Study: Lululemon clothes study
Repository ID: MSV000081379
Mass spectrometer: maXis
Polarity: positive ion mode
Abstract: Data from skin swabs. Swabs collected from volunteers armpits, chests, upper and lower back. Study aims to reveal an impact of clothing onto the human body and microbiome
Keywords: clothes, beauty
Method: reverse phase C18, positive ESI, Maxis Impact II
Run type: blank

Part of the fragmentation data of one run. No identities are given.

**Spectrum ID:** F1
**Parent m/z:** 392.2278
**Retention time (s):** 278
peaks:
mz[113.0607]=100
mz[392.2264]=21
mz[114.0633]=12
mz[249.1606]=3
mz[195.0303]=3
mz[263.0804]=3
mz[277.2162]=3
mz[375.1955]=3
mz[113.1063]=3
mz[171.1183]=3
mz[222.1173]=3
mz[268.1435]=3
mz[99.0769]=3
mz[347.2184]=3
mz[359.1381]=3
mz[113.0146]=3
mz[193.1234]=3
mz[321.2178]=3
$$$$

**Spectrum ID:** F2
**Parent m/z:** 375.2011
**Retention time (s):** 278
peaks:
mz[113.0597]=100
mz[201.1262]=16
mz[189.0885]=10
mz[113.0887]=10
mz[180.1062]=9
mz[113.0167]=9
mz[109.0675]=8
mz[163.0819]=8
mz[301.1782]=8
mz[359.2135]=8
mz[370.1928]=8
mz[95.0492]=8
mz[122.1055]=8
mz[174.0983]=8
mz[338.2377]=8
mz[339.2493]=8
mz[155.0900]=8
mz[137.0589]=8
$$$$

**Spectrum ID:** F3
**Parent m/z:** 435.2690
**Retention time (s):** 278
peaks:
mz[435.2702]=100
mz[113.0602]=53
mz[433.2490]=23
mz[399.2337]=22
mz[319.1866]=19
mz[107.0883]=13
mz[221.1123]=12
mz[231.1267]=11
mz[314.0943]=11
mz[247.0526]=11
mz[337.1946]=11
mz[375.2139]=11
mz[417.2676]=11
mz[425.2041]=11
mz[223.1335]=11
mz[229.1470]=11
mz[137.0589]=10
mz[220.0475]=10
$$$$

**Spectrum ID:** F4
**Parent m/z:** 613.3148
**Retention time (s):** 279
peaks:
mz[613.3162]=100
mz[611.3072]=82
mz[227.1263]=38
mz[599.3495]=36
mz[597.2896]=34
mz[599.3105]=34
mz[212.0886]=29
mz[610.3126]=28
mz[117.0578]=27
mz[375.1946]=27
mz[268.1468]=26
mz[395.2046]=26
mz[454.2655]=24
mz[213.1281]=23
mz[153.0975]=22
mz[300.2251]=22
mz[409.2138]=22
mz[413.2067]=22
$$$$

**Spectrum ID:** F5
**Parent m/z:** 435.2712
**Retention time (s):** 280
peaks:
mz[435.2693]=100
mz[433.2555]=19
mz[433.2194]=10
mz[245.1443]=9
mz[397.1833]=9
mz[95.0823]=9
mz[291.1172]=8
mz[319.1480]=8
mz[370.2318]=8
mz[400.2472]=8
mz[275.1614]=8
mz[113.0610]=8
mz[168.1540]=8
mz[177.0912]=8
mz[289.2107]=8
mz[399.2408]=8
mz[286.1235]=8
mz[225.1225]=8
$$$$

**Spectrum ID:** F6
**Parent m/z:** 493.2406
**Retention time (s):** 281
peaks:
mz[493.2387]=100
mz[305.1337]=30
mz[249.1108]=25
mz[491.2879]=12
mz[371.2253]=10
mz[143.1047]=9
mz[221.0981]=9
mz[267.1212]=8
mz[478.3147]=8
mz[127.1096]=8
mz[227.1621]=8
mz[246.0839]=8
mz[260.1435]=8
mz[321.1116]=8
mz[491.2594]=8
mz[123.0451]=8
mz[275.2046]=8
mz[93.0710]=8
$$$$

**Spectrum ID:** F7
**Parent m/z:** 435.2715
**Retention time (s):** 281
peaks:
mz[435.2731]=100
mz[433.2574]=16
mz[227.1284]=12
mz[433.2173]=9
mz[415.2085]=8
mz[247.1305]=7
mz[213.1103]=7
mz[245.1407]=6
mz[125.0961]=6
mz[415.2705]=6
mz[351.1752]=6
mz[417.2540]=6
mz[319.1933]=5
mz[230.1466]=5
mz[406.7379]=5
mz[255.1124]=5
mz[269.1594]=5
mz[157.1270]=5
$$$$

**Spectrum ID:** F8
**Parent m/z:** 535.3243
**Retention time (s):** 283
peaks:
mz[535.3246]=100
mz[533.3029]=95
mz[518.3273]=66
mz[184.0732]=56
mz[419.2419]=36
mz[317.1068]=34
mz[157.0812]=33
mz[517.3077]=30
mz[501.3187]=27
mz[291.1590]=27
mz[335.1783]=26
mz[329.1860]=23
mz[193.0913]=22
mz[245.1171]=21
mz[256.1415]=21
mz[227.1268]=20
mz[336.2427]=20
mz[189.1662]=19
$$$$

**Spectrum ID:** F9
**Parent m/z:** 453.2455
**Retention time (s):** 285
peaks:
mz[453.2458]=100
mz[451.2603]=32
mz[450.2593]=23
mz[189.1626]=16
mz[445.6945]=16
mz[191.1068]=15
mz[255.0673]=15
mz[143.1044]=15
mz[211.1125]=15
mz[249.0771]=15
mz[261.0656]=15
mz[269.1784]=15
mz[369.1522]=15
mz[245.1283]=14
mz[228.1412]=14
mz[293.1523]=14
mz[322.1824]=14
mz[435.1710]=14
$$$$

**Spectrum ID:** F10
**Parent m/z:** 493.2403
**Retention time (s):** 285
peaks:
mz[493.2417]=100
mz[165.0861]=13
mz[318.1664]=11
mz[267.1218]=10
mz[414.2256]=8
mz[95.0570]=8
mz[277.1832]=7
mz[239.1305]=7
mz[160.1151]=7
mz[172.1359]=7
mz[227.1347]=7
mz[247.1324]=7
mz[457.3312]=7
mz[112.0809]=6
mz[279.2293]=6
mz[285.1370]=6
mz[323.1876]=6
mz[459.2731]=6
$$$$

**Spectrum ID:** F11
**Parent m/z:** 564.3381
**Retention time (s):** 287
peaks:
mz[245.1354]=100
mz[529.3053]=99
mz[387.2057]=89
mz[562.3359]=82
mz[227.1280]=81
mz[251.1217]=81
mz[561.3079]=74
mz[359.2055]=73
mz[547.3069]=65
mz[415.2325]=64
mz[139.0806]=58
mz[342.2009]=58
mz[189.0747]=54
mz[387.2541]=54
mz[189.1230]=53
mz[468.2162]=53
mz[343.1188]=50
mz[123.1153]=49
$$$$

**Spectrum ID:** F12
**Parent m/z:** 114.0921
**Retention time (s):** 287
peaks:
mz[114.0921]=100
$$$$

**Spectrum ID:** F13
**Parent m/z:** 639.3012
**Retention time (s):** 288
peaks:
mz[639.3032]=100
mz[636.3787]=31
mz[209.1181]=23
mz[637.3853]=22
mz[637.3317]=21
mz[351.1900]=17
mz[637.3015]=16
mz[637.4975]=16
mz[168.0792]=15
mz[213.1083]=15
mz[353.1596]=15
mz[391.2091]=15
mz[451.1948]=15
mz[492.2888]=15
mz[365.2141]=15
mz[524.1924]=14
mz[177.0966]=14
mz[267.1255]=14
$$$$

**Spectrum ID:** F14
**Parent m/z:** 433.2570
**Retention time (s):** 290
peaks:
mz[433.2573]=100
mz[107.0845]=43
mz[245.1509]=41
mz[225.1259]=39
mz[422.2172]=30
mz[201.1552]=29
mz[181.1292]=28
mz[377.2547]=28
mz[386.0158]=28
mz[255.0553]=26
mz[132.0834]=25
mz[237.1507]=25
mz[125.0964]=24
mz[307.1530]=24
mz[203.1127]=23
mz[371.2448]=23
mz[419.2434]=23
mz[147.0771]=22
$$$$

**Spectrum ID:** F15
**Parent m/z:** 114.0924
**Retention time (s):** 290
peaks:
mz[114.0922]=100
mz[114.0654]=16
mz[114.0271]=14
mz[114.1335]=8
$$$$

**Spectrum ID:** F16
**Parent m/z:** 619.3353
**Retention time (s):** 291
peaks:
mz[213.1083]=100
mz[189.1142]=87
mz[227.1274]=86
mz[617.3301]=72
mz[431.2227]=70
mz[459.2163]=63
mz[173.1174]=61
mz[413.2207]=61
mz[601.3149]=61
mz[228.1296]=59
mz[617.3627]=58
mz[619.3405]=58
mz[143.1099]=55
mz[600.7804]=55
mz[286.2046]=54
mz[160.1204]=51
mz[155.1102]=49
mz[377.1886]=49
$$$$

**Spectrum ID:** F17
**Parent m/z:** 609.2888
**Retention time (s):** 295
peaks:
mz[609.2897]=100
mz[423.1997]=30
mz[227.1273]=30
mz[337.1012]=25
mz[607.3621]=22
mz[551.3604]=17
mz[248.1506]=17
mz[259.1397]=15
mz[607.3086]=15
mz[231.2206]=15
mz[275.1325]=15
mz[349.2417]=15
mz[123.0460]=15
mz[422.1994]=15
mz[111.0842]=14
mz[339.1503]=14
mz[559.3997]=14
mz[383.2589]=14
$$$$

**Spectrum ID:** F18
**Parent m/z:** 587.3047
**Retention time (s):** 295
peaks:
mz[569.2979]=100
mz[585.3004]=61
mz[227.1290]=53
mz[245.1373]=39
mz[401.2202]=33
mz[213.1126]=32
mz[95.0904]=31
mz[572.3079]=30
mz[585.3329]=30
mz[404.2044]=27
mz[506.2800]=27
mz[571.3530]=27
mz[195.1425]=26
mz[155.1081]=25
mz[585.2537]=25
mz[189.1078]=24
mz[333.1791]=24
mz[387.2420]=24
$$$$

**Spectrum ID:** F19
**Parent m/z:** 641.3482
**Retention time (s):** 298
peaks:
mz[641.3467]=100
mz[639.3214]=29
mz[425.2573]=29
mz[637.3472]=23
mz[114.0629]=23
mz[413.2126]=23
mz[623.3413]=22
mz[639.4086]=22
mz[149.1025]=22
mz[279.0993]=22
mz[290.1591]=22
mz[381.1974]=21
mz[609.3344]=20
mz[201.1600]=19
mz[438.2419]=19
mz[473.6790]=19
mz[209.1579]=19
mz[409.2388]=18
$$$$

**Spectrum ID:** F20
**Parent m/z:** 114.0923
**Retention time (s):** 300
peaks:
mz[114.0922]=100
mz[105.5276]=4
$$$$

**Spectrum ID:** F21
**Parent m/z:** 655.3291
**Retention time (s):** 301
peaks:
mz[655.3312]=100
mz[653.3663]=58
mz[653.2896]=37
mz[531.3318]=35
mz[467.2185]=34
mz[227.1261]=31
mz[211.0976]=26
mz[652.3123]=23
mz[105.0739]=22
mz[179.1078]=22
mz[341.0742]=22
mz[639.3239]=22
mz[97.0692]=22
mz[118.0920]=22
mz[333.1618]=22
mz[638.3675]=22
mz[239.0948]=21
mz[340.1995]=21
$$$$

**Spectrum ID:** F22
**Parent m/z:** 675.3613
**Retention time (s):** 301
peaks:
mz[227.1278]=100
mz[487.2639]=80
mz[415.2303]=74
mz[639.3325]=73
mz[488.2711]=52
mz[640.3393]=50
mz[672.7051]=48
mz[439.3344]=47
mz[228.1323]=44
mz[673.3595]=43
mz[333.1631]=42
mz[637.3085]=42
mz[672.4211]=42
mz[187.1490]=41
mz[245.1364]=41
mz[127.0799]=40
mz[281.1555]=40
mz[335.1786]=39
$$$$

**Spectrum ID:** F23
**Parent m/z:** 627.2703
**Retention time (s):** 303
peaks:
mz[627.2664]=100
mz[227.1288]=64
mz[213.1116]=40
mz[453.1773]=33
mz[439.1633]=29
mz[625.3541]=27
mz[263.0815]=26
mz[227.0545]=24
mz[625.3038]=21
mz[443.2595]=19
mz[465.2870]=19
mz[567.3529]=19
mz[205.0970]=19
mz[207.1154]=18
mz[244.0477]=18
mz[245.0618]=18
mz[247.1750]=18
mz[511.7010]=18
$$$$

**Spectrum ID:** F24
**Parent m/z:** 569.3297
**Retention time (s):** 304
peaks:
mz[569.3237]=100
mz[227.1278]=45
mz[180.1122]=39
mz[567.3149]=35
mz[362.2483]=27
mz[409.2190]=27
mz[211.1131]=25
mz[322.1154]=25
mz[109.0658]=24
mz[279.1703]=24
mz[212.1125]=23
mz[437.3061]=23
mz[535.3358]=23
mz[213.1144]=22
mz[263.1880]=22
mz[365.1765]=22
mz[140.0835]=22
mz[454.2586]=22
$$$$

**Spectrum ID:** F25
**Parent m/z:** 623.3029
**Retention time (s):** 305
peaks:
mz[623.3055]=100
mz[435.1964]=10
mz[209.0789]=9
mz[437.2169]=6
mz[621.3242]=5
mz[283.1772]=5
mz[293.2075]=5
mz[606.3729]=5
mz[227.1313]=4
mz[281.1333]=4
mz[438.2216]=4
mz[621.3798]=4
mz[280.1692]=4
mz[620.3620]=4
mz[621.3121]=4
mz[436.2032]=4
mz[615.2963]=4
mz[228.1297]=3
$$$$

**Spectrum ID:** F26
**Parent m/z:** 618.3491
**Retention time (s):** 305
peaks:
mz[583.3073]=100
mz[413.2165]=75
mz[584.3212]=60
mz[227.1293]=57
mz[189.1137]=51
mz[601.3204]=44
mz[397.2246]=38
mz[618.3527]=37
mz[228.1312]=35
mz[333.1952]=33
mz[415.2369]=30
mz[616.3423]=30
mz[187.0944]=29
mz[163.1282]=29
mz[476.7759]=27
mz[599.3390]=27
mz[310.1197]=26
mz[616.3846]=26
$$$$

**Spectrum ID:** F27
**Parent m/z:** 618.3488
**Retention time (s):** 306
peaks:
mz[583.3115]=100
mz[413.2257]=78
mz[227.1311]=74
mz[601.3146]=49
mz[602.3342]=41
mz[618.3527]=41
mz[598.3531]=40
mz[397.2191]=39
mz[322.1474]=37
mz[616.3737]=37
mz[398.2213]=32
mz[245.1382]=31
mz[385.1279]=31
mz[223.1163]=29
mz[415.2310]=29
mz[585.3184]=29
mz[217.1556]=27
mz[153.1078]=26
$$$$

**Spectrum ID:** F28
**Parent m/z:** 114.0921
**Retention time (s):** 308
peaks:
mz[114.0928]=100
$$$$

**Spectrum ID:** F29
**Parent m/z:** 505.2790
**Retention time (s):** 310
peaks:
mz[505.2792]=100
mz[317.1719]=61
mz[503.2644]=31
mz[503.3302]=28
mz[129.0544]=20
mz[301.1750]=20
mz[503.3005]=20
mz[149.1319]=19
mz[184.0647]=19
mz[347.1891]=18
mz[206.0707]=18
mz[223.1129]=17
mz[307.1837]=17
mz[471.3026]=17
mz[297.2000]=17
mz[300.2012]=17
mz[227.0687]=16
mz[277.1833]=16
$$$$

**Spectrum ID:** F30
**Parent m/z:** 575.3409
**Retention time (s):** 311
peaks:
mz[227.1281]=100
mz[415.2335]=66
mz[189.1100]=56
mz[387.2387]=50
mz[153.0952]=48
mz[416.2367]=48
mz[397.2187]=46
mz[245.1391]=45
mz[97.1052]=42
mz[573.3058]=39
mz[558.3296]=38
mz[163.1152]=36
mz[322.1612]=36
mz[415.1343]=36
mz[227.2309]=34
mz[141.0938]=33
mz[313.1989]=33
mz[370.1819]=32
$$$$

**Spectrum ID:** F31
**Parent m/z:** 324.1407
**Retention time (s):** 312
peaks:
mz[324.1438]=100
mz[277.1444]=83
mz[155.0317]=29
mz[182.0978]=24
mz[203.0886]=24
mz[307.2190]=24
mz[259.1744]=23
mz[290.2277]=23
mz[316.1490]=23
mz[266.1098]=22
mz[124.1231]=21
mz[191.1456]=21
mz[277.0576]=21
mz[85.0653]=21
mz[246.0775]=20
mz[308.1586]=20
mz[173.1541]=19
mz[255.1631]=19
$$$$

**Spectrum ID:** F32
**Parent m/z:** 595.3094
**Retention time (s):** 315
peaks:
mz[595.3137]=100
mz[593.3372]=33
mz[593.2988]=27
mz[228.1297]=19
mz[415.2321]=19
mz[209.0778]=15
mz[227.1221]=15
mz[397.2200]=15
mz[579.3559]=14
mz[591.3900]=14
mz[592.3478]=14
mz[421.2337]=13
mz[593.2465]=13
mz[125.0979]=13
mz[404.2195]=13
mz[592.3104]=12
mz[543.3268]=12
mz[109.0989]=12
$$$$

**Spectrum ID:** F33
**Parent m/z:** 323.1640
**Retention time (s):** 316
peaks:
mz[323.1667]=100
mz[176.0820]=33
mz[177.0923]=25
mz[147.0773]=17
mz[161.0594]=17
mz[146.0716]=17
mz[259.1684]=17
mz[174.0708]=16
mz[244.1010]=16
mz[296.1337]=16
mz[151.0778]=15
mz[153.0856]=15
mz[157.1058]=15
mz[185.1053]=14
mz[139.0810]=14
mz[171.0762]=14
mz[238.1005]=14
mz[175.0645]=13
$$$$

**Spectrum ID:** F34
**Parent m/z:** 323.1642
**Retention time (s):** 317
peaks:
mz[323.1644]=100
mz[176.0834]=21
mz[321.2045]=20
mz[151.0750]=16
mz[189.0918]=15
mz[280.1046]=15
mz[305.1734]=13
mz[177.0867]=12
mz[171.1084]=11
mz[139.0810]=11
mz[213.0822]=11
mz[165.0952]=10
mz[237.1125]=10
mz[279.1344]=10
mz[119.0336]=9
mz[147.0792]=9
mz[321.1149]=9
mz[133.0509]=9
$$$$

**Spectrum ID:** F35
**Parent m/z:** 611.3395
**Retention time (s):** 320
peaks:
mz[611.3364]=100
mz[609.3297]=33
mz[225.1073]=21
mz[465.2996]=19
mz[183.1031]=18
mz[409.2273]=17
mz[432.7896]=17
mz[197.0715]=17
mz[242.1411]=17
mz[393.1804]=17
mz[96.0869]=16
mz[223.1336]=16
mz[227.1322]=16
mz[391.2321]=16
mz[437.1858]=16
mz[579.2626]=16
mz[184.0807]=15
mz[277.1732]=15
$$$$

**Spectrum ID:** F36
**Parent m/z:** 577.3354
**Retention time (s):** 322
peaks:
mz[577.3325]=100
mz[575.3182]=59
mz[557.3271]=41
mz[189.1149]=41
mz[539.2927]=39
mz[337.1067]=32
mz[227.1288]=29
mz[338.1111]=29
mz[261.1121]=27
mz[95.0921]=27
mz[363.2110]=27
mz[480.7144]=27
mz[558.3333]=25
mz[124.0543]=25
mz[201.1520]=23
mz[489.2312]=22
mz[219.1390]=21
mz[415.2359]=21
$$$$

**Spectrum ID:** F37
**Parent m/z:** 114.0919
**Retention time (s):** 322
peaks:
mz[114.0910]=100
mz[113.9695]=25
$$$$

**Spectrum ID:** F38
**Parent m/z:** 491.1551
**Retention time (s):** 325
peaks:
mz[334.0975]=100
mz[105.0350]=16
mz[149.0607]=16
mz[475.1100]=13
mz[335.0971]=10
mz[389.0895]=6
mz[179.0012]=5
mz[160.9912]=5
mz[371.0812]=5
mz[267.0537]=4
mz[197.0111]=4
mz[285.0659]=4
mz[215.0232]=4
mz[336.0964]=3
mz[476.1089]=3
mz[372.0798]=2
mz[150.0643]=2
mz[273.0779]=2
$$$$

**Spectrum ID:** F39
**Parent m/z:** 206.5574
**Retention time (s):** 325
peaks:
mz[105.0342]=100
mz[204.0535]=38
mz[195.0465]=24
mz[197.0099]=23
mz[198.0151]=19
mz[178.9938]=16
mz[160.9927]=14
mz[149.1004]=14
mz[106.0380]=12
$$$$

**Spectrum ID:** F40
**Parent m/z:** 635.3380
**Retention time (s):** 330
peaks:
mz[635.3412]=100
mz[633.3573]=45
mz[249.1093]=33
mz[319.2257]=28
mz[632.3806]=25
mz[633.3942]=23
mz[447.2325]=22
mz[616.4129]=22
mz[183.0985]=22
mz[335.2206]=22
mz[195.1194]=21
mz[475.2384]=20
mz[179.1080]=19
mz[228.1411]=19
mz[597.3573]=19
mz[447.1754]=18
mz[257.1898]=18
mz[306.2069]=18
$$$$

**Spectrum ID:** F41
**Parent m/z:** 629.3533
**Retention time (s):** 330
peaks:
mz[227.1270]=100
mz[612.3403]=75
mz[253.1387]=54
mz[337.0982]=42
mz[245.1378]=41
mz[397.0120]=40
mz[415.2336]=38
mz[295.2118]=37
mz[317.2008]=36
mz[610.3283]=36
mz[423.2411]=35
mz[627.3550]=35
mz[440.3081]=34
mz[575.3446]=32
mz[579.7956]=32
mz[369.2264]=31
mz[187.0878]=30
mz[329.1664]=30
$$$$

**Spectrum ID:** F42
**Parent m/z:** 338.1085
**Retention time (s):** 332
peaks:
mz[338.1094]=100
mz[151.1082]=54
mz[303.2279]=51
mz[107.0492]=50
mz[181.1278]=50
mz[121.1107]=47
mz[264.1412]=46
mz[169.1081]=41
mz[239.1631]=41
mz[322.1574]=41
mz[322.2253]=41
mz[101.0211]=40
mz[269.1784]=40
mz[281.1060]=38
mz[81.0669]=37
mz[278.2086]=37
mz[194.0888]=35
mz[227.0687]=35
$$$$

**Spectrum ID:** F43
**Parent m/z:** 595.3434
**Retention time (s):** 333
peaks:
mz[595.3431]=100
mz[593.3131]=16
mz[403.2021]=15
mz[227.1285]=14
mz[184.0698]=12
mz[149.0621]=11
mz[279.1592]=10
mz[592.3591]=10
mz[179.1107]=10
mz[201.0838]=10
mz[381.2503]=10
mz[388.2400]=10
mz[464.2733]=10
mz[255.1403]=9
mz[393.2054]=9
mz[425.1876]=9
mz[455.2464]=9
mz[585.3809]=9
$$$$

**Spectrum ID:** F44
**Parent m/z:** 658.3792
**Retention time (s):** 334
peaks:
mz[227.1267]=100
mz[624.3540]=49
mz[453.2483]=28
mz[449.2918]=27
mz[397.2159]=25
mz[163.1088]=24
mz[655.4137]=23
mz[175.0719]=22
mz[325.1643]=22
mz[397.1848]=22
mz[623.3447]=21
mz[416.2383]=20
mz[642.8392]=20
mz[655.2896]=20
mz[455.2617]=19
mz[335.0842]=19
mz[107.0944]=18
mz[249.0945]=18
$$$$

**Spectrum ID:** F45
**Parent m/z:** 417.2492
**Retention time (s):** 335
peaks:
mz[399.2367]=100
mz[400.2382]=58
mz[227.1265]=54
mz[307.1487]=34
mz[101.0591]=32
mz[189.1205]=30
mz[303.2175]=30
mz[109.0967]=27
mz[154.0848]=27
mz[219.1005]=26
mz[110.0953]=25
mz[264.0279]=25
mz[277.1467]=25
mz[369.1593]=25
mz[217.1416]=24
mz[382.2833]=24
mz[415.2587]=24
mz[291.2630]=23
$$$$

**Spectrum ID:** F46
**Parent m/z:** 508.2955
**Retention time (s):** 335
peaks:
mz[399.2374]=100
mz[471.2998]=40
mz[506.3541]=35
mz[189.1124]=34
mz[506.3185]=34
mz[171.1054]=33
mz[284.1426]=32
mz[417.2501]=31
mz[151.1156]=30
mz[187.1358]=30
mz[505.3348]=30
mz[337.2059]=28
mz[109.1017]=27
mz[335.1866]=26
mz[125.0989]=25
mz[139.1019]=25
mz[193.1162]=25
mz[215.1069]=25
$$$$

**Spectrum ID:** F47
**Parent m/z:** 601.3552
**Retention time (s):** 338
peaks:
mz[227.1278]=100
mz[413.2521]=82
mz[415.2309]=79
mz[189.1134]=64
mz[583.3557]=62
mz[601.3635]=50
mz[397.2251]=43
mz[187.1349]=42
mz[171.0977]=40
mz[398.2166]=36
mz[416.2314]=36
mz[125.0945]=32
mz[429.2449]=29
mz[599.3372]=29
mz[185.1218]=28
mz[293.2070]=28
mz[369.1671]=28
mz[599.3733]=28
$$$$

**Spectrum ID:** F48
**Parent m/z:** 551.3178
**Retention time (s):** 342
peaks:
mz[551.3194]=100
mz[549.3738]=54
mz[549.2977]=44
mz[526.9962]=39
mz[539.0005]=37
mz[532.2852]=34
mz[215.1046]=33
mz[353.1974]=32
mz[243.1252]=31
mz[415.2244]=31
mz[171.1215]=30
mz[267.1604]=30
mz[376.2111]=30
mz[396.2360]=30
mz[205.1203]=29
mz[83.0860]=28
mz[95.0864]=28
mz[298.1387]=28
$$$$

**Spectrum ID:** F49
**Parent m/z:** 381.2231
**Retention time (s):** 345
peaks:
mz[381.2260]=100
mz[363.7014]=31
mz[209.1155]=30
mz[341.1973]=29
mz[284.1467]=26
mz[93.0679]=24
mz[288.1014]=24
mz[153.0907]=22
mz[373.6892]=22
mz[193.1334]=21
mz[238.0932]=20
mz[307.7432]=20
mz[335.2203]=20
mz[95.0495]=19
mz[182.1572]=19
mz[175.0752]=18
mz[348.1852]=18
mz[211.1304]=17
$$$$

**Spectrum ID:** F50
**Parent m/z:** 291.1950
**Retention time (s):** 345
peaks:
mz[291.1933]=100
mz[151.1160]=90
mz[281.1435]=86
mz[289.1438]=78
mz[223.1313]=71
mz[135.1172]=70
mz[160.1029]=65
mz[127.0760]=56
mz[275.2044]=56
mz[125.0925]=52
mz[97.0598]=51
mz[273.2242]=51
mz[193.1253]=49
mz[137.1410]=48
mz[160.9911]=48
mz[238.2284]=48
mz[119.0880]=44
mz[169.0956]=44
$$$$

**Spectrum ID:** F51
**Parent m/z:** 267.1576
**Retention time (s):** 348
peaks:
mz[223.2078]=100
mz[241.1317]=55
mz[251.1964]=52
mz[95.0860]=50
mz[181.1071]=50
mz[219.1090]=48
mz[249.2139]=44
mz[168.1768]=41
mz[181.0856]=41
mz[250.2304]=41
mz[249.1377]=39
mz[264.0826]=36
mz[167.1094]=34
mz[265.1711]=34
mz[121.0602]=31
mz[85.1018]=30
mz[205.1936]=30
mz[121.1040]=27
$$$$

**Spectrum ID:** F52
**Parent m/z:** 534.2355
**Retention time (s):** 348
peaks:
mz[149.0610]=100
mz[307.1207]=97
mz[193.0875]=63
mz[105.0336]=60
mz[347.2256]=43
mz[531.3647]=33
mz[532.3726]=31
mz[308.1194]=27
mz[314.0730]=27
mz[153.0974]=26
mz[109.1007]=25
mz[333.1694]=25
mz[253.1433]=24
mz[171.0974]=23
mz[213.1135]=23
mz[302.1985]=23
mz[295.2322]=22
mz[363.2102]=22
$$$$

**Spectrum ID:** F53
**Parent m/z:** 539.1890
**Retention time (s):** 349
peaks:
mz[539.1880]=100
mz[381.2169]=19
mz[143.1067]=18
mz[204.1482]=18
mz[301.1852]=18
mz[125.1055]=17
mz[268.1595]=16
mz[537.3127]=16
mz[97.1026]=15
mz[196.1109]=15
mz[95.0880]=15
mz[406.2632]=15
mz[264.2349]=14
mz[175.1273]=14
mz[205.1216]=14
mz[209.0774]=14
mz[251.1214]=14
mz[274.2763]=14
$$$$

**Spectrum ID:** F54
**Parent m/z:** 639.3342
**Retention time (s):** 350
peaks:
mz[639.3335]=100
mz[397.2195]=22
mz[637.3662]=21
mz[211.0980]=18
mz[451.2321]=17
mz[217.1416]=16
mz[158.0754]=16
mz[623.5522]=16
mz[183.0932]=15
mz[147.0646]=14
mz[239.1015]=14
mz[637.2975]=14
mz[288.1243]=14
mz[381.1083]=14
mz[145.1029]=13
mz[149.1035]=13
mz[295.1333]=13
mz[195.1090]=13
$$$$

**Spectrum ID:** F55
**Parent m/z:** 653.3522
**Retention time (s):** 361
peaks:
mz[653.3497]=100
mz[465.2447]=22
mz[255.2074]=10
mz[651.3862]=9
mz[351.2157]=8
mz[448.3009]=8
mz[466.2611]=8
mz[497.3160]=8
mz[184.0809]=8
mz[241.1377]=8
mz[421.2796]=8
mz[225.1283]=7
mz[438.2216]=7
mz[609.3251]=7
mz[537.3268]=7
mz[650.3348]=7
mz[259.1548]=7
mz[607.3088]=7
$$$$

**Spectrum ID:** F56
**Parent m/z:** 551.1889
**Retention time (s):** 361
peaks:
mz[149.0588]=100
mz[105.0334]=65
mz[193.0863]=65
mz[341.0985]=61
mz[548.3708]=35
mz[171.1107]=31
mz[549.3232]=30
mz[125.0588]=26
mz[322.1539]=26
mz[179.0709]=24
mz[232.1261]=24
mz[342.1057]=24
mz[225.0955]=23
mz[406.2595]=22
mz[187.1086]=22
mz[249.1231]=22
mz[432.2460]=22
mz[251.9948]=21
$$$$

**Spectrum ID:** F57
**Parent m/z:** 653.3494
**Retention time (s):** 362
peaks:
mz[653.3542]=100
mz[651.3655]=27
mz[187.0076]=23
mz[247.1434]=22
mz[127.1093]=20
mz[651.3993]=20
mz[409.1704]=18
mz[637.3609]=18
mz[352.2724]=18
mz[228.1231]=17
mz[449.2328]=17
mz[274.1477]=16
mz[445.3286]=16
mz[455.3060]=16
mz[477.1356]=16
mz[587.2424]=16
mz[650.9130]=16
mz[153.1641]=16
$$$$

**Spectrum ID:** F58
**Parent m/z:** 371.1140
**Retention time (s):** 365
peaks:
mz[163.0760]=100
mz[105.0337]=54
mz[167.1062]=22
mz[347.1489]=22
mz[125.0991]=21
mz[97.0990]=19
mz[297.0529]=18
mz[163.1104]=18
mz[164.0724]=18
mz[263.1232]=18
mz[371.1141]=18
mz[180.9844]=16
mz[207.0413]=16
mz[160.0953]=15
mz[164.9877]=15
mz[106.0381]=15
mz[168.9789]=15
mz[217.1568]=15
$$$$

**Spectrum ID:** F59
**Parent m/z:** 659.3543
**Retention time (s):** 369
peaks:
mz[365.1365]=100
mz[366.1377]=25
mz[639.3935]=11
mz[319.2156]=10
mz[455.3542]=9
mz[453.3265]=8
mz[616.4116]=7
mz[401.1655]=7
mz[657.4335]=6
mz[243.0991]=6
mz[137.1359]=6
mz[451.3179]=6
mz[489.3010]=6
mz[157.0954]=6
mz[306.1443]=6
mz[104.1108]=5
mz[350.1936]=5
mz[390.3188]=5
$$$$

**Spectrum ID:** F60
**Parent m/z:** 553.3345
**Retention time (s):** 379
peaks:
mz[553.3293]=100
mz[183.1038]=29
mz[551.3286]=26
mz[409.2212]=21
mz[393.2235]=20
mz[343.2401]=19
mz[551.8260]=18
mz[137.0985]=15
mz[169.0846]=15
mz[126.1165]=14
mz[388.2439]=14
mz[536.3257]=14
mz[261.1845]=13
mz[281.1858]=13
mz[293.2338]=13
mz[463.7455]=13
mz[537.3168]=13
mz[227.1044]=13
$$$$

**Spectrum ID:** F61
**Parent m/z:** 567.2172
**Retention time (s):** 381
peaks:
mz[567.2198]=100
mz[565.3793]=38
mz[259.1700]=14
mz[446.1880]=14
mz[565.4174]=13
mz[253.1460]=13
mz[347.1078]=13
mz[565.3400]=13
mz[159.1158]=12
mz[209.1172]=12
mz[97.0553]=12
mz[309.1404]=12
mz[318.1371]=12
mz[151.0735]=11
mz[277.2122]=11
mz[279.2285]=11
mz[362.1552]=11
mz[447.2333]=11
$$$$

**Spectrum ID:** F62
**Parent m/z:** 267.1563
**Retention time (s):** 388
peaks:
mz[267.1557]=100
mz[265.2034]=25
mz[240.1245]=24
mz[177.0562]=23
mz[224.1339]=21
mz[261.1006]=21
mz[151.1594]=20
mz[189.0883]=20
mz[206.1246]=20
mz[233.0185]=20
mz[238.0890]=20
mz[197.1384]=19
mz[247.0618]=19
mz[249.2012]=19
mz[262.1217]=19
mz[123.0844]=17
mz[197.0992]=16
mz[205.1279]=16
$$$$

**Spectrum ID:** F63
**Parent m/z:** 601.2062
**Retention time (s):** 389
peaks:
mz[601.2047]=100
mz[479.1635]=18
mz[275.1653]=16
mz[233.0788]=15
mz[381.0932]=14
mz[155.1024]=11
mz[273.1593]=11
mz[306.1872]=10
mz[367.1872]=10
mz[559.2745]=10
mz[599.2958]=10
mz[292.2321]=10
mz[183.1092]=9
mz[235.1729]=9
mz[272.1761]=9
mz[137.1358]=9
mz[227.1375]=9
mz[179.1106]=9
$$$$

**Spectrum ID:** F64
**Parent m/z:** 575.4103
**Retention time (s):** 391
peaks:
mz[575.4135]=100
mz[143.1066]=18
mz[568.0544]=18
mz[573.3157]=17
mz[221.1093]=17
mz[125.0943]=16
mz[193.0798]=16
mz[279.1326]=16
mz[391.2240]=15
mz[514.1088]=15
mz[555.3536]=15
mz[573.3334]=15
mz[163.0720]=15
mz[211.1355]=15
mz[167.0914]=14
mz[439.2389]=14
mz[301.1540]=14
mz[272.1202]=14
$$$$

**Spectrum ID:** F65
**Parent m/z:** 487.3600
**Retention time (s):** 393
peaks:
mz[487.3600]=100
mz[485.3391]=29
mz[111.0824]=22
mz[454.1338]=22
mz[133.0965]=21
mz[215.1213]=21
mz[451.3516]=21
mz[203.1761]=21
mz[157.1078]=20
mz[363.1837]=20
mz[183.1577]=19
mz[307.2706]=19
mz[479.6966]=19
mz[107.0862]=19
mz[217.1268]=19
mz[275.0915]=19
mz[137.1288]=18
mz[362.1976]=18
$$$$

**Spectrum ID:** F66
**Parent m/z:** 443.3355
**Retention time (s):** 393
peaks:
mz[443.3339]=100
mz[321.0963]=16
mz[143.0760]=16
mz[153.1246]=16
mz[358.6965]=15
mz[161.0815]=15
mz[235.0263]=15
mz[307.1833]=15
mz[416.0308]=15
mz[441.2895]=14
mz[147.1200]=14
mz[179.1293]=14
mz[261.0429]=14
mz[419.7109]=14
mz[145.1004]=13
mz[151.0762]=13
mz[346.1616]=13
mz[379.2247]=13
$$$$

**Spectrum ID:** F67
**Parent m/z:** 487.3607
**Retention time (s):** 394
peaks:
mz[487.3622]=100
mz[402.2352]=20
mz[485.3492]=19
mz[294.1726]=16
mz[132.0716]=15
mz[189.1105]=14
mz[205.1596]=14
mz[467.3380]=14
mz[373.9036]=13
mz[177.1439]=13
mz[328.2119]=13
mz[155.1372]=12
mz[361.1904]=12
mz[159.1195]=12
mz[204.9942]=12
mz[453.3196]=12
mz[165.1306]=12
mz[245.1844]=12
$$$$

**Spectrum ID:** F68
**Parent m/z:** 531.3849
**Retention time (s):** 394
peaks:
mz[531.3823]=100
mz[217.1533]=26
mz[434.6518]=13
mz[172.1045]=13
mz[262.0931]=12
mz[111.0775]=12
mz[279.0429]=12
mz[245.1907]=11
mz[355.2615]=11
mz[118.0987]=11
mz[256.0892]=11
mz[109.1070]=10
mz[193.1189]=10
mz[256.1817]=10
mz[221.1154]=10
mz[173.2088]=10
mz[178.1207]=10
mz[219.0739]=10
$$$$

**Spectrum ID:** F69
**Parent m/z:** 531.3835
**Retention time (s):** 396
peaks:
mz[531.3806]=100
mz[251.1728]=13
mz[287.1440]=10
mz[479.3731]=9
mz[498.3098]=9
mz[159.1183]=9
mz[167.0679]=9
mz[367.2095]=9
mz[113.0504]=8
mz[161.1318]=8
mz[199.1284]=8
mz[319.2215]=8
mz[95.0878]=8
mz[362.2122]=8
mz[489.2338]=8
mz[515.3730]=8
mz[187.1162]=8
mz[255.2130]=8
$$$$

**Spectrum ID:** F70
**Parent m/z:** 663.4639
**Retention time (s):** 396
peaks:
mz[663.4611]=100
mz[309.1615]=5
mz[305.1583]=5
mz[254.1610]=5
mz[564.1965]=5
mz[440.3282]=4
mz[457.3215]=4
mz[180.1753]=4
mz[201.1767]=4
mz[569.6779]=4
mz[219.1353]=4
mz[319.1824]=4
mz[420.3306]=4
mz[524.4044]=4
mz[661.3961]=4
mz[244.2057]=4
mz[251.1760]=4
mz[347.2215]=4
$$$$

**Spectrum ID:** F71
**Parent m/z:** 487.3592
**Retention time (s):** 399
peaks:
mz[487.3594]=100
mz[471.2994]=10
mz[467.3030]=5
mz[401.2448]=4
mz[461.2741]=4
mz[139.0758]=4
mz[349.1914]=4
mz[450.3289]=4
mz[453.3637]=4
mz[382.1464]=4
mz[476.7393]=4
mz[168.0916]=4
mz[344.1339]=4
mz[358.2891]=4
mz[145.0619]=3
mz[147.1175]=3
mz[246.2142]=3
mz[451.3185]=3
$$$$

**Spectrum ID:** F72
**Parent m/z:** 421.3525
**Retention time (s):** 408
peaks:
mz[239.1453]=100
mz[89.0592]=67
mz[133.0836]=46
mz[271.2667]=39
mz[419.2743]=35
mz[134.0885]=33
mz[193.1907]=33
mz[333.1802]=33
mz[237.1099]=31
mz[238.9595]=30
mz[147.1223]=28
mz[240.1956]=28
mz[360.9781]=27
mz[178.1068]=26
mz[237.0486]=26
mz[408.3286]=26
mz[113.0548]=24
mz[180.9903]=24
$$$$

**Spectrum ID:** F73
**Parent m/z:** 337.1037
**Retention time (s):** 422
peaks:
mz[337.1016]=100
mz[203.1313]=23
mz[246.1933]=23
mz[243.0940]=19
mz[252.1028]=19
mz[335.2493]=19
mz[93.0640]=18
mz[317.1804]=17
mz[319.1839]=17
mz[131.0007]=16
mz[251.2403]=16
mz[159.0663]=15
mz[317.2478]=12
mz[293.2859]=8
$$$$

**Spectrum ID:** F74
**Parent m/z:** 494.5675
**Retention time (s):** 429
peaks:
mz[494.5653]=100
mz[119.0682]=17
mz[107.0637]=13
mz[219.2128]=11
mz[199.1208]=11
mz[329.2054]=10
mz[127.0780]=10
mz[376.2221]=10
mz[81.0771]=10
mz[147.0817]=9
mz[155.0680]=9
mz[163.1153]=9
mz[192.9864]=9
mz[113.1334]=9
mz[192.1684]=9
mz[109.0719]=9
mz[251.1485]=8
mz[133.0348]=8
$$$$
